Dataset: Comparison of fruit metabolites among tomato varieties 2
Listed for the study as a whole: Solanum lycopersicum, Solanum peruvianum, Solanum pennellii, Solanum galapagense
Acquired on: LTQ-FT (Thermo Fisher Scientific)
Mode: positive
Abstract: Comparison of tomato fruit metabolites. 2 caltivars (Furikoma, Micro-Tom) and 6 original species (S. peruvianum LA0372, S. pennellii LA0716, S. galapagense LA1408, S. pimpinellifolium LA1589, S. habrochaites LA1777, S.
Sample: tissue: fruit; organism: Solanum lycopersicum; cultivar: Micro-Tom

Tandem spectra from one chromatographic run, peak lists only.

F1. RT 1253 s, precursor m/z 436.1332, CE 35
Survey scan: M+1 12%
Strong (> 33 %): 274.025 289.991 307.154 340.203 382.268 400.090 418.153
Medium (8–33 %): 273.060 404.300 427.077

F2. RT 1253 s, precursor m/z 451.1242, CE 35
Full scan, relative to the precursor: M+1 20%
Strong (> 33 %): 289.074
Medium (8–33 %): 433.215
Weak (≤ 8 %): 283.943 287.056 325.317 355.126 407.229 409.122 425.851

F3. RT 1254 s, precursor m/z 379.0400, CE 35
Strong (> 33 %): 310.957
Medium (8–33 %): 309.980

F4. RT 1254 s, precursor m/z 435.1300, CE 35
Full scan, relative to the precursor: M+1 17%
Strong (> 33 %): 273.070 417.132
Medium (8–33 %): 255.226 296.941 315.002 339.161 369.063 381.007 391.146 398.965

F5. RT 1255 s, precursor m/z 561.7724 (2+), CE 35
Strong (> 33 %): 313.244 399.054 400.225 474.236 474.970 497.879 533.367 543.170 548.716
Medium (8–33 %): 553.324

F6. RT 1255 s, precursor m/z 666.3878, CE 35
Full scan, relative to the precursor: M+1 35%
Strong (> 33 %): 606.306
Weak (≤ 8 %): 273.330 435.173 507.292 519.315 577.199 648.339

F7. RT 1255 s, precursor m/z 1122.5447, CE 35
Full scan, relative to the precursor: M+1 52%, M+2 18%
Strong (> 33 %): 1062.374
Medium (8–33 %): 444.305 606.354 930.447 1104.500
Weak (≤ 8 %): 426.402 504.381 666.293 972.396 990.465

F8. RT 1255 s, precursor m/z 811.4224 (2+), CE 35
Strong (> 33 %): 680.216 736.775 737.397
Medium (8–33 %): 666.195 680.929 722.756 788.303 793.596 1164.575 1165.516

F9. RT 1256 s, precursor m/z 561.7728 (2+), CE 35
Strong (> 33 %): 313.466 399.376 474.498 475.267 516.535 533.388 543.216 549.648
Medium (8–33 %): 531.559 856.314

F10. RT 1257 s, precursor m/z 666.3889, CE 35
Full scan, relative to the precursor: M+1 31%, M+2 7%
Strong (> 33 %): 606.306
Weak (≤ 8 %): 273.213 435.290 507.260 577.234 648.298

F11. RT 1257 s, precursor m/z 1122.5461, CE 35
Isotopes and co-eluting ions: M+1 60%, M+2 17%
Strong (> 33 %): 1062.365
Medium (8–33 %): 444.299 606.328 930.396 1104.521
Weak (≤ 8 %): 426.361 486.308 504.371 666.326 990.354

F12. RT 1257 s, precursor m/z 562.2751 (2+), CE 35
Strong (> 33 %): 308.188 474.880 533.376 548.767
Medium (8–33 %): 179.099 399.871 433.051 531.345 544.188
Weak (≤ 8 %): 553.487

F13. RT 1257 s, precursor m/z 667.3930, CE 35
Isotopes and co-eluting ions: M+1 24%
Strong (> 33 %): 607.240
Weak (≤ 8 %): 578.237 649.353

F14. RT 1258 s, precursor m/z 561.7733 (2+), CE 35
Strong (> 33 %): 474.401 533.378 543.185 767.561
Medium (8–33 %): 465.336 480.025 512.298 518.317 531.500 548.651

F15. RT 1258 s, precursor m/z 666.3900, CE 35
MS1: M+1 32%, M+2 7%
Strong (> 33 %): 606.290
Weak (≤ 8 %): 273.211 519.214 577.229 648.438

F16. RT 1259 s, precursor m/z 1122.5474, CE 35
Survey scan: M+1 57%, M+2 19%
Strong (> 33 %): 1062.468
Medium (8–33 %): 444.355 606.336 930.474 1061.848 1104.564
Weak (≤ 8 %): 426.303 504.309 972.455 990.420

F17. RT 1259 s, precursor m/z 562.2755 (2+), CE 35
Strong (> 33 %): 308.157 533.416 544.040 548.698
Medium (8–33 %): 397.172 432.919 474.840 475.664 480.759 545.163

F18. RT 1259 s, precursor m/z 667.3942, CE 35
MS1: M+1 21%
Strong (> 33 %): 607.292
Weak (≤ 8 %): 578.279 649.360

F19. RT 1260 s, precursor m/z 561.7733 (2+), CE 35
Strong (> 33 %): 474.219 474.822 533.333 543.090 548.708 856.437
Medium (8–33 %): 308.106 507.243 544.187 550.859

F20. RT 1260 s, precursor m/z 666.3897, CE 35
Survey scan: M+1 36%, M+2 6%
Strong (> 33 %): 606.332
Weak (≤ 8 %): 507.190 519.358 577.143 648.330

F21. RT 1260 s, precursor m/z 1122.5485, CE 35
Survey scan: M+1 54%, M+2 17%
Strong (> 33 %): 1062.460
Medium (8–33 %): 444.383 606.367 930.359 1104.385
Weak (≤ 8 %): 426.330 504.318 666.237 972.555 990.259

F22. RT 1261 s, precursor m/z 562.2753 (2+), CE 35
Strong (> 33 %): 308.118 544.159 548.757
Medium (8–33 %): 179.153 397.381 433.201 474.745 481.006 533.492 545.199

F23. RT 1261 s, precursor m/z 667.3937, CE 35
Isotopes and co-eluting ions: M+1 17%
Strong (> 33 %): 607.396
Medium (8–33 %): 606.673
Weak (≤ 8 %): 578.257 649.403

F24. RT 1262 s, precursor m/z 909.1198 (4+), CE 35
Strong (> 33 %): 875.821 879.964 880.676 1167.087 1173.291
Medium (8–33 %): 871.337 873.422 893.882 896.004 1167.742

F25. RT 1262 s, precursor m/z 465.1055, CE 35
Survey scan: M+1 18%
Strong (> 33 %): 303.086

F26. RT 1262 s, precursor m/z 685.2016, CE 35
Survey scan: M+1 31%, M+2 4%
Strong (> 33 %): 649.045 666.958
Medium (8–33 %): 461.096 547.079 564.930 631.086
Weak (≤ 8 %): 527.158 528.996 571.143 613.095

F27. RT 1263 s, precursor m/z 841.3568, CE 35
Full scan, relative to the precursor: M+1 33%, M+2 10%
Strong (> 33 %): 647.185 652.186 679.214 684.154 809.172
Medium (8–33 %): 522.102 626.267 643.191 791.275 823.236

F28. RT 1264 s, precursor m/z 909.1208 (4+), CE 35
Strong (> 33 %): 868.706 876.093 880.065 880.673 893.429 1086.692 1167.168 1167.907 1172.865 1173.569

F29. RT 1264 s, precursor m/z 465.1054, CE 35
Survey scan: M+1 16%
Strong (> 33 %): 303.094

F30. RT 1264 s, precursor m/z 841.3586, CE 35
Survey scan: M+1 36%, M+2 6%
Strong (> 33 %): 647.172 652.211 679.236 684.176 809.270
Medium (8–33 %): 464.169 522.213 626.306 643.174 791.137

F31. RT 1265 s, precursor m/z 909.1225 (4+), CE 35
Strong (> 33 %): 871.385 873.471 875.797 880.242 893.693 1067.570 1086.690 1167.162 1172.876 1173.585

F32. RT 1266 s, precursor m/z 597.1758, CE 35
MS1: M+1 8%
Strong (> 33 %): 287.103 288.078 289.055
Medium (8–33 %): 450.203 451.012
Weak (≤ 8 %): 433.073 449.055

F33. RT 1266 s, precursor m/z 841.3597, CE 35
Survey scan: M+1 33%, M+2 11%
Strong (> 33 %): 647.350 652.219 679.204 684.135 809.164
Medium (8–33 %): 522.165 626.193 643.237 791.175 823.033

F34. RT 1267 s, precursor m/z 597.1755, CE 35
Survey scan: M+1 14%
Strong (> 33 %): 287.057 288.068 289.152
Medium (8–33 %): 450.051 450.979
Weak (≤ 8 %): 432.312 433.163 434.444 435.137 448.946

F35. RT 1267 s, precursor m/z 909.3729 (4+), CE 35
Strong (> 33 %): 868.611 873.122 875.721 880.513 893.497 1067.420 1167.421 1173.131
Medium (8–33 %): 889.085 1061.316

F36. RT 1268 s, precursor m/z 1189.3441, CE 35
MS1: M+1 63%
Strong (> 33 %): 592.552 652.527 814.285 818.881 888.996 951.355 960.507 1011.525 1042.047 1170.807

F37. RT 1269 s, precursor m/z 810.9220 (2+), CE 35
Strong (> 33 %): 680.047 736.293 736.976
Medium (8–33 %): 666.031 722.606 788.126 793.237 1164.441 1165.507 1221.559

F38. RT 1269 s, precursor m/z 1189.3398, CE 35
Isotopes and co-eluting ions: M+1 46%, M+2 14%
Strong (> 33 %): 652.139 654.336 755.407 814.621 1107.925 1109.429 1123.034 1159.431
Medium (8–33 %): 850.110 878.592

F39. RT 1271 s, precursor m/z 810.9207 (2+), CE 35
Strong (> 33 %): 680.041 736.539
Medium (8–33 %): 665.988 722.638 737.400 788.076 1164.501 1165.457
Weak (≤ 8 %): 1065.485 1221.590

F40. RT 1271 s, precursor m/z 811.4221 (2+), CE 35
Strong (> 33 %): 680.575 736.757
Medium (8–33 %): 666.582 679.930 722.986 737.540 788.367 793.702 1164.561 1165.534

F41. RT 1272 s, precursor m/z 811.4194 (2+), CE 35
Strong (> 33 %): 680.546 736.787 737.482
Medium (8–33 %): 666.403 679.933 722.870 788.469 1164.540 1165.517 1222.511

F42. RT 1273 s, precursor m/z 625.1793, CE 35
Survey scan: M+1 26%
Strong (> 33 %): 317.050
Medium (8–33 %): 478.987 607.321
Weak (≤ 8 %): 413.148

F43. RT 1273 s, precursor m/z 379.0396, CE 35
Strong (> 33 %): 310.922
Medium (8–33 %): 309.937

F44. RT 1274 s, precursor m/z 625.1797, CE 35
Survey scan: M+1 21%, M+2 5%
Strong (> 33 %): 317.098
Medium (8–33 %): 479.013
Weak (≤ 8 %): 413.179 607.329

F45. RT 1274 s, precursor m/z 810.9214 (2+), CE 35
Strong (> 33 %): 680.026 736.579
Medium (8–33 %): 666.007 722.482 737.458 787.853 788.538 793.102 1164.527 1165.589

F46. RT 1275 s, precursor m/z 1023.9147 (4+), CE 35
Strong (> 33 %): 1001.106 1005.600 1301.412 1307.413
Medium (8–33 %): 976.331 980.933 998.702 1004.939 1192.911 1231.201

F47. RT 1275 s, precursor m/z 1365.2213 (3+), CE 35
Strong (> 33 %): 1193.067 1340.162
Medium (8–33 %): 1134.714 1168.026 1186.986 1192.384 1298.112 1307.227 1331.239 1334.049

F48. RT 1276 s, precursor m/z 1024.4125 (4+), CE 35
Strong (> 33 %): 1001.030 1005.622 1307.457
Medium (8–33 %): 976.182 980.900 996.739 998.581 1167.611 1192.882 1301.419

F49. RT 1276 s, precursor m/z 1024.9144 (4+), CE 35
Strong (> 33 %): 981.099 998.904 1001.506 1005.906 1193.362 1307.785
Medium (8–33 %): 1221.036 1231.768 1301.878 1340.703

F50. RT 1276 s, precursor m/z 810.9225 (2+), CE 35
Strong (> 33 %): 680.040 736.384 737.037
Medium (8–33 %): 666.047 722.574 788.054 793.188 1065.404 1164.476 1165.573

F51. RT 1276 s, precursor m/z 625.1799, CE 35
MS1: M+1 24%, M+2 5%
Strong (> 33 %): 317.085
Medium (8–33 %): 478.915 607.318
Weak (≤ 8 %): 413.197

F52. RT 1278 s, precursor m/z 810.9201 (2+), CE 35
Strong (> 33 %): 680.043 736.535
Medium (8–33 %): 666.046 722.626 737.372 788.042 1164.486 1165.567
Weak (≤ 8 %): 793.216 1065.464

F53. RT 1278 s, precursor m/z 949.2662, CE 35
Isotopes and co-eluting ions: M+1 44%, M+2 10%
Strong (> 33 %): 303.145 464.909 802.939 931.092
Medium (8–33 %): 507.086 575.221 611.418 781.010 888.276 930.421

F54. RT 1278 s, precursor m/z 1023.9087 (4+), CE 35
Strong (> 33 %): 980.792 994.175 1001.196 1005.562 1307.385
Medium (8–33 %): 976.421 998.405 1193.027 1220.606 1340.376

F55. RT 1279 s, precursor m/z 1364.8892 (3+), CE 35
Strong (> 33 %): 1167.742 1192.643 1193.294 1331.020 1340.226
Medium (8–33 %): 1162.001 1186.937 1297.659 1334.495 1340.885

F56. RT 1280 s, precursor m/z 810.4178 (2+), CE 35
Strong (> 33 %): 680.050 736.304 736.949 788.305
Medium (8–33 %): 666.040 722.601 793.501 1065.508 1164.482 1165.475

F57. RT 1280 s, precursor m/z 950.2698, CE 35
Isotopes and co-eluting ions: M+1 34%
Strong (> 33 %): 303.095 304.005 345.111 414.241 449.334 867.315 905.302 913.968 931.996
Medium (8–33 %): 321.219

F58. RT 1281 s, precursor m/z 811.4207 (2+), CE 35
Strong (> 33 %): 680.578 736.783
Medium (8–33 %): 666.261 679.905 723.114 737.550 788.566 793.518 1165.463 1222.419

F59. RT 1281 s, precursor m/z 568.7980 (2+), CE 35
Strong (> 33 %): 430.024 550.310 551.196
Medium (8–33 %): 389.211 487.263 494.323 513.871 524.606 528.481 548.034

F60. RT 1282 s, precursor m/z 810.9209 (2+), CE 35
Strong (> 33 %): 680.011 736.535
Medium (8–33 %): 737.383 787.798 788.518 793.120 1065.420 1164.469 1165.521
Weak (≤ 8 %): 666.423
